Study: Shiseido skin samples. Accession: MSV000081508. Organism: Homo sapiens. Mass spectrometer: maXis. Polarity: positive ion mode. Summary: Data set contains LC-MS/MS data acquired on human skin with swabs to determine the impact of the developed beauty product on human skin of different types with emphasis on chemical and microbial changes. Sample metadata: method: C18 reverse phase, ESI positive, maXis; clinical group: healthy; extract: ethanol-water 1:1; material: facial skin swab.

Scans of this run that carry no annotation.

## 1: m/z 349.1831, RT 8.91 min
m/z | 349.1836 | 125.0338 | 301.9055 | 233.0798 | 333.2088 | 345.9323
RA | 100 | 11 | 7 | 7 | 6 | 3

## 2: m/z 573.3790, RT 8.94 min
m/z | 573.3812 | 571.3990 | 570.7257 | 194.9880 | 227.2024 | 500.7961 | 571.7159 | 183.1727 | 438.8417 | 271.2321 | 571.0412 | 99.1148 | 295.9152 | 389.2656
RA | 100 | 61 | 58 | 47 | 46 | 42 | 42 | 37 | 36 | 34 | 34 | 31 | 30 | 29

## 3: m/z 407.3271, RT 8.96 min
m/z | 407.3275 | 362.8438 | 334.2442 | 302.8792 | 341.1762 | 405.3630 | 263.1584 | 240.8770
RA | 100 | 21 | 15 | 13 | 11 | 8 | 7 | 2

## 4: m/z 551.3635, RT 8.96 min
m/z | 537.0172 | 158.9940 | 458.8099 | 515.3506 | 298.3488 | 506.8022 | 537.9974 | 499.4840 | 418.7973 | 121.1136 | 161.1239 | 228.2008 | 151.1465 | 504.8355
RA | 100 | 95 | 93 | 84 | 83 | 80 | 79 | 77 | 75 | 74 | 74 | 72 | 71 | 70

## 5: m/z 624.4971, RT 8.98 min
m/z | 624.4982 | 308.2228 | 403.3409 | 234.1829 | 402.3414 | 622.0421 | 184.1315 | 199.1664 | 133.0997 | 175.1584 | 213.2212 | 313.1974 | 622.4360 | 184.8904
RA | 100 | 35 | 18 | 15 | 14 | 10 | 8 | 7 | 7 | 7 | 7 | 7 | 7 | 7

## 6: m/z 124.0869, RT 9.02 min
m/z | 124.0873 | 107.0595
RA | 100 | 2

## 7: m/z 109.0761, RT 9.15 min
m/z | 109.0768 | 109.1004
RA | 100 | 12

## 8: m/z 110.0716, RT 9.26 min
m/z | 110.0738 | 109.0754
RA | 100 | 72

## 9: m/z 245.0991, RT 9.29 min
m/z | 245.0996 | 175.0996 | 202.9923 | 203.1292
RA | 100 | 18 | 14 | 14

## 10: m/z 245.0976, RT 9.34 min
m/z | 245.0988 | 107.9672 | 124.0850 | 184.8884
RA | 100 | 14 | 14 | 4

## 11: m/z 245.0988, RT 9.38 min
m/z | 245.0975 | 243.1248 | 176.0613 | 238.9134 | 124.0847
RA | 100 | 24 | 19 | 19 | 19

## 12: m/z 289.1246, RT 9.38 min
m/z | 289.1257 | 242.8467 | 201.9219 | 199.0012 | 124.1216 | 184.8857 | 287.1111 | 287.2053 | 153.0588 | 242.9135 | 194.9706 | 230.0548
RA | 100 | 28 | 17 | 16 | 16 | 13 | 13 | 12 | 11 | 11 | 10 | 2

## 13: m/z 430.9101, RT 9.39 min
m/z | 226.9499 | 158.9644 | 294.9312 | 429.3248 | 281.8875 | 368.8959 | 322.8602 | 363.1838 | 410.9666
RA | 100 | 30 | 27 | 22 | 21 | 18 | 16 | 13 | 4

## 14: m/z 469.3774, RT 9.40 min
m/z | 469.3754 | 467.2508 | 402.9485 | 287.1800 | 467.3270 | 252.8794 | 262.8613 | 422.7845
RA | 100 | 25 | 21 | 21 | 18 | 17 | 14 | 10

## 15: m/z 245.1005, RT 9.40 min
m/z | 245.0997 | 175.9595 | 124.0840 | 107.9718
RA | 100 | 17 | 16 | 11

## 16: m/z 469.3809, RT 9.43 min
m/z | 469.3762 | 287.1755 | 240.9150 | 434.9952 | 404.7947 | 422.8129 | 300.8840 | 454.7812 | 467.3538 | 440.8053 | 260.9066 | 362.8329 | 467.1289 | 352.8224
RA | 100 | 12 | 10 | 9 | 9 | 8 | 7 | 6 | 6 | 5 | 5 | 5 | 5 | 4

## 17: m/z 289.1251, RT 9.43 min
m/z | 289.1245 | 242.9179 | 224.9061 | 222.9113
RA | 100 | 26 | 17 | 15

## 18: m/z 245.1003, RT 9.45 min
m/z | 245.1014 | 124.0954 | 206.1407 | 177.0740 | 204.0945
RA | 100 | 23 | 21 | 17 | 11

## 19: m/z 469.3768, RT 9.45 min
m/z | 469.3751 | 287.1823 | 107.9705 | 422.8014 | 345.8363 | 356.8270 | 218.9343 | 288.1816 | 162.9380 | 199.0867 | 330.8526 | 314.7890 | 299.0922 | 467.0454
RA | 100 | 17 | 14 | 12 | 11 | 10 | 10 | 10 | 9 | 9 | 8 | 8 | 5 | 3

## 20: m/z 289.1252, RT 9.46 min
m/z | 289.1253 | 184.8995 | 218.9262 | 287.1413 | 240.9105
RA | 100 | 22 | 20 | 17 | 14

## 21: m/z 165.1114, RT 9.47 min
m/z | 124.0858 | 147.0948 | 149.0772
RA | 100 | 25 | 5

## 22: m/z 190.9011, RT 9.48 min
m/z | 149.9303 | 149.0769
RA | 100 | 42

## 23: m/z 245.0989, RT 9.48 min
m/z | 245.0979 | 178.8761 | 243.1097
RA | 100 | 15 | 5

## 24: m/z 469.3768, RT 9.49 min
m/z | 469.3719 | 422.7836 | 132.9816 | 298.8692 | 107.9658 | 300.8871 | 346.8035 | 244.9775 | 287.1682 | 175.0378 | 424.7967 | 278.8229 | 366.2044 | 288.1760
RA | 100 | 31 | 20 | 16 | 14 | 12 | 11 | 11 | 11 | 9 | 9 | 8 | 8 | 3

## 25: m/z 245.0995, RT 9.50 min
m/z | 245.1031 | 124.0872 | 228.9290 | 165.1248 | 203.0676 | 197.9824 | 187.2128
RA | 100 | 39 | 31 | 26 | 19 | 14 | 12

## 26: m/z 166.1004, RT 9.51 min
m/z | 125.0845 | 124.2850 | 120.3461
RA | 100 | 25 | 24

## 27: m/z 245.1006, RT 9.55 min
m/z | 245.0988 | 175.0410 | 158.9653 | 107.9659 | 176.0672 | 205.1317 | 229.1052 | 200.0199
RA | 100 | 18 | 16 | 14 | 10 | 10 | 9 | 9

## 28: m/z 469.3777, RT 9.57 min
m/z | 469.3773 | 287.1764 | 451.4344 | 300.0860 | 452.4881 | 288.1729 | 418.9668 | 202.0735 | 467.2321 | 344.8167 | 356.1506 | 255.1271 | 299.0360 | 115.9659
RA | 100 | 9 | 9 | 8 | 8 | 8 | 8 | 6 | 6 | 6 | 5 | 5 | 5 | 5

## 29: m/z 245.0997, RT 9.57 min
m/z | 245.1027 | 189.1158 | 228.1211 | 158.9642 | 124.0865 | 107.9711 | 199.1221 | 175.9545 | 203.1256
RA | 100 | 21 | 20 | 15 | 13 | 12 | 8 | 6 | 2

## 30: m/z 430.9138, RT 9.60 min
m/z | 226.9522 | 158.9631 | 121.1086 | 265.0715 | 340.8719 | 414.8709 | 371.2283 | 312.1131 | 184.8866 | 429.2921 | 362.9161 | 300.8931 | 345.1819 | 380.9830
RA | 100 | 56 | 41 | 34 | 32 | 29 | 25 | 24 | 23 | 23 | 22 | 20 | 20 | 19

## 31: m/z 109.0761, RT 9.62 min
m/z | 109.0763 | 108.0827
RA | 100 | 16

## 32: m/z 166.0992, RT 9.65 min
m/z | 125.0786 | 124.0857 | 148.0840 | 80.9480 | 108.0397 | 123.0895 | 125.0210
RA | 100 | 69 | 54 | 45 | 29 | 29 | 9

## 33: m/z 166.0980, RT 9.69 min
m/z | 166.1015 | 125.0846 | 124.0881
RA | 100 | 55 | 11

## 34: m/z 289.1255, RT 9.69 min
m/z | 289.1236 | 202.9273 | 204.9090
RA | 100 | 26 | 17

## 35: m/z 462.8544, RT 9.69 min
m/z | 158.9613 | 90.9808 | 226.9522 | 258.9524 | 338.8694 | 258.9110 | 335.1729 | 392.9747 | 326.0007 | 184.9809 | 227.0370 | 394.9287 | 298.8748
RA | 100 | 37 | 37 | 24 | 20 | 20 | 20 | 19 | 18 | 17 | 12 | 6 | 5

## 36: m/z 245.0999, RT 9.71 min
m/z | 245.0989 | 165.1110 | 204.1189 | 226.2677
RA | 100 | 19 | 17 | 9

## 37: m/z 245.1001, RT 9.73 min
m/z | 245.0986 | 90.9784 | 206.1410 | 158.0637 | 229.1425 | 215.1092
RA | 100 | 23 | 16 | 13 | 13 | 3

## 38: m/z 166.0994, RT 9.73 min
m/z | 166.1002 | 97.0661 | 124.0882 | 149.0780 | 126.0742 | 137.0744 | 125.0792
RA | 100 | 21 | 19 | 15 | 14 | 12 | 9

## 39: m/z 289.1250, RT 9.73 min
m/z | 289.1292 | 156.9938 | 243.8259 | 287.1886 | 287.2769 | 187.1088
RA | 100 | 23 | 16 | 15 | 15 | 14

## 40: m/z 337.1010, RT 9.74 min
m/z | 97.0750 | 270.9854 | 98.9235 | 203.0684 | 82.9428 | 216.9105 | 267.2090 | 335.2328 | 335.1834 | 132.9836
RA | 100 | 98 | 95 | 88 | 82 | 82 | 77 | 73 | 71 | 42

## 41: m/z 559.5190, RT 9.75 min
m/z | 559.5207 | 226.9528 | 240.9133 | 376.8975 | 89.0597 | 101.0782 | 398.8951 | 386.8638 | 222.9731 | 498.7974 | 348.8965 | 354.9018 | 467.8605 | 512.8691
RA | 100 | 29 | 18 | 14 | 11 | 11 | 10 | 10 | 9 | 8 | 8 | 8 | 8 | 8

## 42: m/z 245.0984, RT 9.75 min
m/z | 245.1001 | 107.9697 | 124.0868 | 163.0940 | 200.1237 | 201.0962
RA | 100 | 15 | 13 | 10 | 9 | 3

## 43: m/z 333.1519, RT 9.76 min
m/z | 333.1509 | 331.2093 | 331.1639 | 100.0473 | 331.0419 | 286.8441 | 158.9636 | 294.1525
RA | 100 | 30 | 25 | 20 | 19 | 17 | 13 | 11

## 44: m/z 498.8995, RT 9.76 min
m/z | 226.9501 | 177.0509 | 386.8732 | 362.9270 | 300.8798 | 294.9361 | 171.0355 | 297.2493 | 458.0669 | 497.3962 | 110.0693 | 164.8616
RA | 100 | 20 | 15 | 14 | 14 | 12 | 11 | 11 | 9 | 6 | 6 | 3

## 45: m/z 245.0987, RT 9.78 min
m/z | 245.1010 | 107.9898 | 90.9745 | 123.0874
RA | 100 | 19 | 16 | 9

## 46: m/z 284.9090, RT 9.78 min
m/z | 216.9226 | 80.9483 | 240.9174 | 239.1472 | 188.1171 | 210.8844 | 134.0919 | 200.9274 | 82.9445 | 148.0039 | 90.9716 | 218.9633 | 283.2800
RA | 100 | 46 | 40 | 36 | 29 | 27 | 27 | 22 | 19 | 18 | 12 | 12 | 4

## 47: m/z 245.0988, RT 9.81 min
m/z | 245.1013 | 243.1260 | 230.1335 | 186.0966 | 206.1249 | 176.0668 | 201.1191 | 229.1286 | 216.0728 | 162.1028 | 189.0518 | 107.9640
RA | 100 | 28 | 19 | 17 | 17 | 16 | 16 | 16 | 15 | 13 | 5 | 3

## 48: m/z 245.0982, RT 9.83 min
m/z | 245.0977 | 124.0865
RA | 100 | 9

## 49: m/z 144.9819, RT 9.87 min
m/z | 121.9668 | 144.9814 | 103.9554 | 85.0375
RA | 100 | 79 | 23 | 3

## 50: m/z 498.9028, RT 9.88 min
m/z | 226.9503 | 322.8625 | 390.8589 | 188.1008 | 436.8610 | 497.3737 | 158.9689 | 240.9160 | 326.8102 | 300.8950 | 156.9949 | 314.8530 | 322.8332 | 305.1586
RA | 100 | 51 | 50 | 34 | 32 | 27 | 25 | 24 | 24 | 24 | 23 | 21 | 20 | 18

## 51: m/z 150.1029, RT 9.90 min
m/z | 150.1034 | 107.0590
RA | 100 | 12

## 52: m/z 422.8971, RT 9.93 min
m/z | 240.9167 | 222.9083 | 376.9020 | 308.9359 | 378.8632 | 360.8679 | 216.9211 | 242.9115 | 241.9219 | 280.9180 | 262.8966 | 283.8893 | 338.8597 | 301.8863
RA | 100 | 65 | 35 | 29 | 22 | 22 | 16 | 15 | 15 | 14 | 13 | 12 | 11 | 10

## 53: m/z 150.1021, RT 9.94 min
m/z | 150.1026 | 133.0772
RA | 100 | 10

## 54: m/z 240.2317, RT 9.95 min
m/z | 240.2303 | 217.0044 | 209.0711 | 219.0184 | 199.1997
RA | 100 | 31 | 20 | 16 | 15

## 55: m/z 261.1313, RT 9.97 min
m/z | 261.1311 | 202.9032 | 222.1022 | 210.9559 | 211.9262 | 197.8983 | 179.9026 | 244.9358 | 248.9476 | 234.0253 | 238.9145 | 223.9079 | 84.9572 | 227.9302
RA | 100 | 11 | 11 | 10 | 9 | 9 | 9 | 8 | 8 | 7 | 7 | 6 | 6 | 6

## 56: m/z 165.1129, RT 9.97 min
m/z | 162.0061 | 84.9603 | 143.9984 | 125.9880 | 117.9605 | 124.0871 | 120.9758 | 101.9635 | 152.9721 | 136.9685 | 124.9815 | 153.0023 | 116.9503 | 159.9696
RA | 100 | 85 | 84 | 52 | 43 | 41 | 35 | 29 | 29 | 28 | 28 | 27 | 26 | 26

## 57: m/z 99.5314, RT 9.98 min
m/z | 88.0232 | 97.0288 | 79.0173 | 97.0098 | 89.0237 | 98.0075
RA | 100 | 51 | 14 | 7 | 5 | 3

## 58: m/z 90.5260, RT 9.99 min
m/z | 88.0236 | 79.0178 | 82.0448
RA | 100 | 32 | 3

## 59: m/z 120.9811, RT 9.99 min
m/z | 84.9599 | 102.9707 | 120.9813
RA | 100 | 55 | 43

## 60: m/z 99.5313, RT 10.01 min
m/z | 88.0235 | 97.0288 | 79.0191 | 87.0040 | 96.0087 | 98.0268 | 88.0743 | 91.0295 | 78.0021
RA | 100 | 83 | 18 | 7 | 3 | 3 | 3 | 3 | 2

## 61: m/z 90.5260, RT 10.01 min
m/z | 88.0251 | 79.0197 | 80.0249 | 87.8751 | 88.1058
RA | 100 | 32 | 9 | 3 | 2

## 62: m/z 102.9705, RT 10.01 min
m/z | 84.9610 | 102.9704 | 88.0236 | 97.0286 | 79.0180 | 97.0971 | 100.0308
RA | 100 | 30 | 27 | 27 | 24 | 4 | 4
